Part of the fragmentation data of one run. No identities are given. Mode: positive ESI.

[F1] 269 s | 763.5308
High: [763.531]
Low: [525.347; 761.496; 190.064; 559.336; 322.252; 625.389]

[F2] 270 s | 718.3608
High: [186.113]
Mid: [514.292; 718.364; 199.052; 515.298; 682.445; 168.102; 715.336; 714.327; 683.447]
Low: [140.106; 268.151; 353.206; 685.439; 684.442; 187.115; 442.251; 325.221]

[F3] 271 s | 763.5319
High: [763.529]
Low: [761.521]

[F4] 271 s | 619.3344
High: [619.335; 540.009]
Mid: [137.046; 331.952; 477.986; 413.978; 295.223; 221.188; 393.965; 151.076; 465.273; 455.985; 204.976; 415.966; 99.043; 601.322; 147.115; 351.962]

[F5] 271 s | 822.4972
High: [822.495]
Mid: [619.407]
Low: [393.231; 464.308; 535.345; 620.396; 488.296; 487.283]

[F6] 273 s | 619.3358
High: [540.006; 619.343]
Mid: [137.047; 477.988; 455.995; 558.021; 475.990; 617.325; 413.975; 292.924; 331.227; 465.282; 269.940; 311.948; 601.331; 245.937; 371.945; 289.942]

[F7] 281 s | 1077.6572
High: [1077.656]
Low: [318.206; 631.400; 1056.684; 319.209; 1057.684; 739.490; 291.210; 632.398; 292.212; 738.467; 673.416; 949.570]

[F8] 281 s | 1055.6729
High: [318.206; 631.405; 319.208]
Mid: [290.211; 100.112; 326.206; 1055.675; 632.409; 130.085; 738.471; 739.479]
Low: [926.578; 425.277; 405.243; 314.206; 561.305; 633.412; 169.131]

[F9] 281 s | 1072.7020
High: [318.206]
Mid: [631.404; 1055.670; 1056.682; 319.210; 290.212; 100.113; 632.414; 1057.684]
Low: [326.208; 197.127; 738.484; 926.595; 327.209; 291.221; 314.214; 131.090; 425.274]

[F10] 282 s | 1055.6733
High: [318.206]
Mid: [631.404; 632.412; 319.211; 1055.672; 130.086; 290.211; 425.271; 326.207]
Low: [100.111; 197.125; 730.468; 426.275; 291.217; 738.473; 169.131; 357.143; 731.474]

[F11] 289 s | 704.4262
High: [704.427]
Mid: [341.206; 662.452; 256.150; 660.434; 357.148; 502.286; 442.258]
Low: [216.110; 619.401; 319.207; 461.266; 115.084; 419.235; 342.217; 503.302; 618.400; 506.261]

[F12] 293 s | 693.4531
High: [693.451]
Mid: [481.272; 142.086; 477.319]
Low: [327.188; 537.334; 675.426; 603.382; 242.137; 543.370; 691.314; 621.393; 634.455; 187.156; 475.346; 657.442; 371.156; 538.349]

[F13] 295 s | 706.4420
High: [706.444]
Mid: [662.451; 663.457; 619.410; 419.234]
Low: [620.416; 444.267; 156.101; 428.285; 341.205; 664.459; 704.424; 350.216; 644.448; 480.291; 342.208; 524.279; 237.066]

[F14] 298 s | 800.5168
High: [597.422; 212.163; 317.185; 183.185]
Mid: [797.500; 798.502; 385.268; 598.423; 464.236; 213.163; 599.431; 496.258; 416.254; 484.335; 766.469; 114.128; 188.051; 599.360]

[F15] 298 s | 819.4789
High: [819.476]
Mid: [597.419; 424.277; 619.400; 478.324; 407.247; 187.149; 330.292; 513.343; 385.270]
Low: [317.189; 598.442; 591.422; 706.352; 620.405; 438.225; 513.297; 621.362]

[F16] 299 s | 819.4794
High: [819.486]
Mid: [619.403; 478.325; 597.413; 707.369; 407.252; 212.165; 330.306; 424.266; 620.412]
Low: [317.188; 490.237]

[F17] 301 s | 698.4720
High: [698.475]
Mid: [371.160; 407.232; 662.460; 290.246; 201.068; 644.449; 357.143]
Low: [424.263; 438.281; 276.230; 227.048; 421.256; 456.291; 450.241; 645.448; 425.243; 466.282]

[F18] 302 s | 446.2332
High: [446.233]
Low: [197.027; 437.184; 183.113]

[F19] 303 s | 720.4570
High: [720.460]
Mid: [371.160; 676.471]
Low: [335.127; 458.280; 372.164; 433.252; 477.300; 364.218]

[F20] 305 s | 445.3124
High: [445.314]
Low: [159.117; 419.183; 231.176; 107.086; 371.170; 437.181]

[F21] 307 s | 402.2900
High: [188.051; 297.297; 296.294; 183.185; 402.292]
Mid: [170.116; 189.055; 190.047; 383.738; 384.243; 206.080; 399.756; 138.091; 205.079; 400.257; 384.745; 171.120; 271.212]

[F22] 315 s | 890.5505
High: [890.546]
Mid: [886.589]
Low: [371.162; 766.630; 885.568]

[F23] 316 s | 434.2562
High: [434.255]
Low: [121.065; 367.203; 177.111; 431.250; 431.748; 165.092; 133.087; 188.102; 166.090; 282.186; 432.282; 144.078; 233.185; 214.119; 243.154; 290.165; 175.102]

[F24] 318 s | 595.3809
High: [595.381]
Mid: [533.380; 551.393; 319.189]
Low: [534.382; 533.451; 309.200; 552.397; 236.138; 337.204; 284.145; 376.253; 375.249]

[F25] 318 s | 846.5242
High: [846.524]
Mid: [341.243; 371.159]
Low: [819.498; 843.578; 820.476; 654.443; 114.127; 842.563; 825.569]

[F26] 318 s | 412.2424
High: [412.241]
Mid: [188.049; 399.253; 399.745; 371.214; 165.085; 139.120; 239.176; 409.227; 121.064]
Low: [372.164; 409.734; 170.122; 382.287; 114.127; 100.113; 205.078; 410.239]

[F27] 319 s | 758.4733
High: [758.473]
Mid: [756.435]
Low: [754.520; 724.407; 154.122; 188.054; 725.410; 186.148; 260.162; 496.263; 755.524; 205.081; 292.188; 175.097; 464.235; 155.130; 383.245; 138.093]

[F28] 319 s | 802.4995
High: [802.500]
Mid: [798.544; 799.545]
Low: [800.537; 183.184; 123.086; 781.520; 163.108; 787.324; 239.181; 475.229; 467.261; 278.218; 114.129; 385.265; 466.252; 277.220]

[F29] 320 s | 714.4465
High: [714.448]
Low: [371.162; 710.491; 711.490; 372.163; 234.193; 712.490; 199.094]

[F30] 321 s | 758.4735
High: [758.473]
Mid: [756.434]
Low: [154.121; 754.518; 724.403; 496.257; 755.519; 188.051; 292.190; 260.166; 205.078; 726.419; 464.236; 186.151; 725.414; 189.054; 497.266; 133.085]

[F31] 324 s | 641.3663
High: [641.366]
Low: [360.233; 107.089; 597.325; 639.399; 371.160; 163.148]

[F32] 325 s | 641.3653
High: [641.366]
Low: [597.330; 371.162; 303.109]

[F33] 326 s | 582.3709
High: [582.372]
Low: [243.120; 155.067; 331.173; 199.094; 171.063; 469.240; 347.166; 271.152; 303.141; 156.074; 200.101; 127.036; 509.269; 142.059]

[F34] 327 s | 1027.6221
High: [210.148; 468.285]
Mid: [898.545; 307.200; 182.153; 680.439; 899.546; 371.163; 567.351; 1027.621; 226.143; 900.553; 134.099; 387.229; 291.168; 211.151]
Low: [308.203; 469.292]

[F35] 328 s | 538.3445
High: [538.346]
Low: [199.095; 215.088; 287.146; 425.215; 171.063; 127.037; 155.068; 156.076; 186.087; 465.243; 303.142; 271.152; 243.119; 259.115; 111.041; 188.066; 426.214]

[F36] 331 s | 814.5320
High: [611.439; 212.165; 331.202]
Mid: [385.270; 612.441; 484.337; 353.242; 430.271; 100.112; 332.204]
Low: [227.174; 386.272; 213.168; 814.532; 485.343; 613.444; 156.102; 431.271]

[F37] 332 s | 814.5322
High: [611.438; 212.165]
Mid: [331.201; 385.270; 612.441; 484.337; 430.269; 353.243; 100.112]
Low: [332.204; 213.167; 386.271; 814.531; 227.174; 156.101; 613.442; 431.274; 210.149]

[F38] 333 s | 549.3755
High: [549.375]
Low: [393.261; 487.370; 421.256; 547.405; 469.363; 422.256; 531.367; 359.255; 337.197; 145.096; 475.347; 546.375]

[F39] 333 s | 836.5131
High: [836.514]
Mid: [633.417]
Low: [478.322; 634.429; 549.361; 407.250; 424.276; 425.275; 590.428; 408.255; 479.326; 379.252; 212.163; 612.437; 589.419; 380.261; 633.550; 509.280]

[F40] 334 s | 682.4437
High: [682.445]
Mid: [207.172; 327.259; 407.233; 201.068; 309.252; 425.254; 149.136]
Low: [291.242; 276.232; 424.261; 652.357; 186.150; 292.223; 680.423; 666.447; 227.043; 648.424]

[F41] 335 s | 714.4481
High: [714.446]
Mid: [371.166; 712.497; 326.240; 142.087; 425.301; 372.291; 372.165; 453.340; 531.383; 710.481; 213.163]
Low: [201.061; 373.159; 210.149]

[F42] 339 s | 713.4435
High: [713.444]
Mid: [266.244; 371.161]
Low: [326.246; 372.170; 698.435; 189.163; 165.161; 142.088; 149.130; 211.148; 662.436; 710.486; 693.483; 200.056; 453.338; 709.487; 142.121]

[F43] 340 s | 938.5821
High: [938.581]
Low: [735.483; 133.083; 509.322; 580.391]

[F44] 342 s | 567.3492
High: [567.349]
Low: [217.100; 120.082; 552.350; 361.180; 495.265; 131.085; 130.080; 375.237; 551.353; 100.111; 219.103]

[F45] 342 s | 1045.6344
High: [387.228; 226.145]
Mid: [680.435; 182.153; 198.148; 227.147; 694.459; 486.290; 307.200; 916.558; 388.236; 681.438; 659.410; 210.151; 371.168; 468.292; 567.349; 471.306]

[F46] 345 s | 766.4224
High: [766.420]
Mid: [763.539; 764.535; 171.062; 762.516; 762.465; 763.464]
Low: [324.161; 185.139; 246.090; 331.169; 287.179]

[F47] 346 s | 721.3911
High: [721.389]
Low: [718.445; 147.117; 214.119; 371.161; 142.083; 243.119; 700.415; 717.435; 375.199; 719.525]

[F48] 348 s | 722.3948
High: [722.395]
Mid: [685.501; 720.430; 199.091; 385.174; 287.146]
Low: [155.073; 689.535; 371.164; 707.551; 107.082; 171.061; 147.078; 243.128]

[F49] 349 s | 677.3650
High: [677.366]
Low: [243.121; 331.174; 658.403; 347.163; 199.091; 674.416; 271.151; 155.067; 232.095; 645.408; 149.096; 111.043; 673.417; 147.080; 171.064; 259.114; 200.098]

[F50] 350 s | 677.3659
High: [677.364]
Mid: [155.069]
Low: [658.395; 171.065; 170.118; 675.372; 145.101; 199.090; 216.098; 200.105; 201.102; 215.087; 232.090; 331.175; 230.114; 127.035; 674.422]

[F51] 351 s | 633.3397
High: [633.341]
Mid: [199.092; 127.037; 155.066; 123.115]
Low: [243.123; 360.232; 171.062; 631.394; 135.113; 121.100; 175.154; 147.119; 188.065; 177.167; 110.103]

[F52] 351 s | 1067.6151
High: [1067.615]
Mid: [1063.621; 1064.629; 1065.619]
Low: [226.142; 387.229; 385.178; 388.229; 198.149; 692.440; 1062.604; 917.541; 561.355; 722.435; 777.451; 228.157; 600.396]

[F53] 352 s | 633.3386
High: [633.340]
Low: [199.094; 188.062; 111.041; 215.087; 287.145; 171.060; 360.230; 630.401; 161.148; 156.076; 217.196; 218.083; 189.166; 293.210]

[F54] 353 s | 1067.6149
High: [1067.617]
Mid: [1063.616; 1064.623]
Low: [1065.622; 226.143; 387.225; 385.180; 388.234; 227.148; 389.237; 916.560; 486.294; 583.332; 917.566; 726.396; 1046.628; 182.127; 198.148]

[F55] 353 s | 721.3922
High: [721.392]
Low: [215.087; 717.441; 700.415; 186.083; 306.097; 259.117; 148.084; 324.149; 718.442; 155.067; 142.086; 719.511; 719.445; 287.145; 685.503; 147.081; 667.491]

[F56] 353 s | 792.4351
High: [792.433]
Mid: [549.286]
Low: [581.311; 583.325; 371.159; 492.222; 363.192; 313.267; 182.121; 789.459]

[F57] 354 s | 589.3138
High: [589.313]
Low: [127.034; 171.063; 130.089; 225.119; 155.069; 586.379; 439.221; 135.094; 100.115; 573.329; 408.236]

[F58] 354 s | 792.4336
High: [792.433]
Low: [581.314; 549.288; 582.316; 550.282; 138.096; 373.147; 680.370; 790.428; 313.268; 790.523]

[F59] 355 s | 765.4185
High: [765.416]
Mid: [154.123; 188.054; 738.426]
Low: [353.244; 186.147; 496.266; 761.463; 762.466; 209.128; 464.237; 376.212; 763.530; 356.181; 184.130; 343.158]

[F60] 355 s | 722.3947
High: [722.395]
Mid: [385.177]
Low: [304.225; 375.211; 720.453; 133.106; 215.093; 199.089; 694.441; 686.507; 689.535; 171.062; 183.123; 685.506; 287.142; 718.429; 243.118; 114.128]

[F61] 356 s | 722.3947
High: [722.395]
Mid: [720.455; 385.178]
Low: [171.063; 134.096; 707.531; 215.087; 718.429; 358.218; 668.497; 245.142; 671.522; 419.225]

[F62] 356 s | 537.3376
High: [537.339]
Mid: [134.096]
Low: [396.177; 451.207; 369.228; 226.142; 392.272; 199.165; 135.097; 387.229]

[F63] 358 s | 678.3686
High: [678.370]
Low: [171.064; 359.227; 341.211; 347.158; 188.054; 200.099; 375.193; 675.437; 218.081; 243.123; 216.095; 111.043; 441.282; 676.445; 165.096; 257.146; 215.085]

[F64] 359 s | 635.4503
High: [633.340]
Low: [171.062; 360.239; 155.066; 402.298; 215.083; 186.084; 288.159; 633.493; 183.109; 199.095; 227.120]

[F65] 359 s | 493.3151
High: [313.273; 239.236]
Mid: [331.284; 493.312; 314.276; 332.286; 401.289]
Low: [240.240; 257.244; 137.131; 315.279; 241.245; 123.116; 95.085; 109.102]

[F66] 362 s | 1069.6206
High: [1067.615]
Mid: [1065.629; 1064.625; 1069.621; 1066.627]

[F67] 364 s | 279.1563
High: [149.024]
Mid: [150.026; 279.157]
Low: [205.086; 121.031; 167.032]

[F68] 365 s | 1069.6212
High: [1067.617]
Mid: [1064.625; 1065.627; 1069.620; 1066.630]

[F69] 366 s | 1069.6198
High: [1067.616]
Mid: [1064.625; 1065.625; 1069.620; 1066.627]

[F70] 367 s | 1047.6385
High: [226.144; 387.228; 198.149]
Mid: [388.230; 695.457; 210.149; 916.555; 599.380]
Low: [227.147; 211.150; 917.560; 696.463; 659.410; 694.456; 182.154; 291.170; 389.233; 560.342]

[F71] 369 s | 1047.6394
High: [387.228; 226.144]
Mid: [198.149; 388.231; 916.555; 695.453; 227.146; 917.556; 599.381; 210.148; 696.461]
Low: [659.413; 291.170; 560.343; 486.296; 694.453; 1045.635; 199.153]

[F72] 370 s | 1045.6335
High: [387.228; 226.144; 694.454]
Mid: [210.149; 198.149; 695.456; 916.554; 388.231; 468.285; 182.153; 917.558; 696.460; 227.147; 307.201; 599.377]
Low: [469.289; 211.151; 291.170]

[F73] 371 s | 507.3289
High: [507.328]
Mid: [313.273; 331.287; 239.238]
Low: [332.289; 456.206; 505.307; 171.066; 487.334]

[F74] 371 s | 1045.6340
High: [387.229; 226.144]
Mid: [198.149; 694.454; 210.149; 695.457; 388.231; 468.286; 916.555; 917.558; 227.148]
Low: [599.379; 182.152; 291.169; 307.201; 696.460; 560.343; 486.297]

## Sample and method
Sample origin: Cyanobacteria
Instrument: maXis
Study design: A library of fractions from cyanobacterial collections was profiled by LC-MS/MS for natural product discovery on plates 32, 33 and 34. Runs are fractions of different collections plus solvent blanks; no experimental groups are compared.
Project: Cyanobacteria Plate 32 33 34
Repository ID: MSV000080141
